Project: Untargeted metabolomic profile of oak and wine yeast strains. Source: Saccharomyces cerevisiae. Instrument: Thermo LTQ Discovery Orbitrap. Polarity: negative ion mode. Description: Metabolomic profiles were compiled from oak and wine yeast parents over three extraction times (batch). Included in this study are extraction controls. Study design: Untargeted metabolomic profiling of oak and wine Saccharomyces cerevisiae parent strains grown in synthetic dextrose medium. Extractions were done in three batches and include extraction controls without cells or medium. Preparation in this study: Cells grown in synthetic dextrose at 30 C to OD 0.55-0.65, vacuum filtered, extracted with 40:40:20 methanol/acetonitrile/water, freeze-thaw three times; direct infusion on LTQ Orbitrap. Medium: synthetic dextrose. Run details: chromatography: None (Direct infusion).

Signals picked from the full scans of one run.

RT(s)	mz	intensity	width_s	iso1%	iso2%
24	72.883	5.7e4	8	-	-
24	211.060	4.7e4	11	-	-
24	320.843	4.5e4	8	-	-
24	81.644	3.1e4	6	-	-
24	236.861	2.9e5	10	-	-
24	655.802	2.8e5	4	-	-
24	655.558	2.2e5	4	-	-
24	198.905	1.5e5	11	-	-
24	336.817	1.0e5	5	-	-
24	163.892	5.9e4	8	-	-
24	72.873	5.7e4	15	-	-
24	272.837	5.4e4	8	-	-
24	72.852	4.2e4	11	-	-
24	337.205	4.1e4	4	-	-
24	72.842	3.6e4	5	-	-
25	655.670	3.9e5	3	-	-
25	655.721	3.3e5	5	-	-
25	159.007	1.4e5	16	-	-
25	655.481	1.2e5	2	-	-
25	160.949	1.1e5	10	-	-
25	72.853	7.9e4	5	-	-
25	163.906	7.6e4	5	-	-
25	72.882	6.9e4	15	-	-
25	72.866	6.3e4	7	-	-
25	72.859	4.9e4	5	-	-
25	292.827	4.1e4	4	-	-
25	281.248	3.1e4	7	-	-
25	234.873	2.9e4	4	-	-
25	72.822	2.5e4	4	-	-
25	163.971	1.0e5	17	-	-
25	72.863	6.8e4	5	-	-
25	72.846	5.7e4	4	-	-
25	182.931	4.3e4	22	-	-
25	163.825	3.4e4	3	-	-
26	655.761	4.3e5	6	-	-
26	655.406	1.3e5	5	-	-
26	163.935	9.2e4	5	-	-
26	163.888	6.0e4	6	-	-
26	72.854	6.0e4	5	-	-
26	72.856	5.3e4	5	-	-
26	72.849	4.9e4	7	-	-
26	163.871	4.5e4	4	-	-
26	163.860	4.2e4	3	-	-
26	72.824	3.5e4	5	-	-
26	655.781	3.7e5	7	-	-
26	326.558	1.4e5	2	-	-
26	163.951	1.0e5	4	-	-
26	163.943	8.9e4	7	-	-
26	72.862	6.7e4	6	-	-
27	656.098	2.0e5	3	-	-
27	655.506	3.3e5	2	-	-
27	72.836	4.7e4	6	-	-
27	196.558	1.8e4	3	-	-
27	655.546	3.2e5	3	-	-
27	655.433	1.7e5	6	-	-
27	395.247	4.2e4	9	-	-
28	164.067	9.2e4	5	-	-
28	72.913	7.9e4	4	-	-
28	164.024	6.3e4	7	-	-
28	104.044	4.3e4	15	-	-
28	656.140	3.0e5	2	-	-
28	656.352	2.2e5	5	-	-
28	656.599	8.0e4	2	-	-
28	72.906	7.9e4	4	-	-
28	72.897	6.8e4	5	-	-
28	72.919	5.5e4	4	-	-
28	486.177	4.3e4	2	-	-
29	656.038	3.3e5	2	-	-
29	655.812	1.4e5	3	-	-
29	164.036	1.0e5	6	-	-
29	72.918	5.9e4	6	-	-
29	180.989	5.6e4	9	-	-
29	656.853	3.7e4	5	-	-
29	198.987	2.9e4	3	-	-
29	656.324	4.1e5	6	-	-
29	164.082	1.0e5	6	-	-
29	164.070	7.2e4	3	-	-
29	72.916	6.2e4	7	-	-
29	72.924	5.7e4	5	-	-
30	656.425	4.1e5	2	-	-
30	656.386	3.1e5	4	-	-
30	164.090	8.9e4	7	-	-
30	164.106	8.8e4	5	-	-
30	164.048	8.6e4	3	-	-
30	164.055	7.8e4	4	-	-
30	164.112	6.1e4	5	-	-
30	72.938	5.9e4	6	-	-
30	72.930	5.2e4	8	-	-
30	72.933	4.1e4	8	-	-
30	72.941	3.7e4	2	-	-
30	164.124	3.6e4	4	-	-
30	164.136	3.6e4	2	-	-
30	656.116	3.4e5	5	-	-
30	72.910	5.7e4	4	-	-
30	72.925	4.9e4	4	-	-
30	79.958	2.6e4	6	-	-
31	164.040	9.4e4	8	-	-
31	72.904	7.6e4	5	-	-
31	656.659	7.1e4	4	-	-
31	655.982	3.6e5	2	-	-
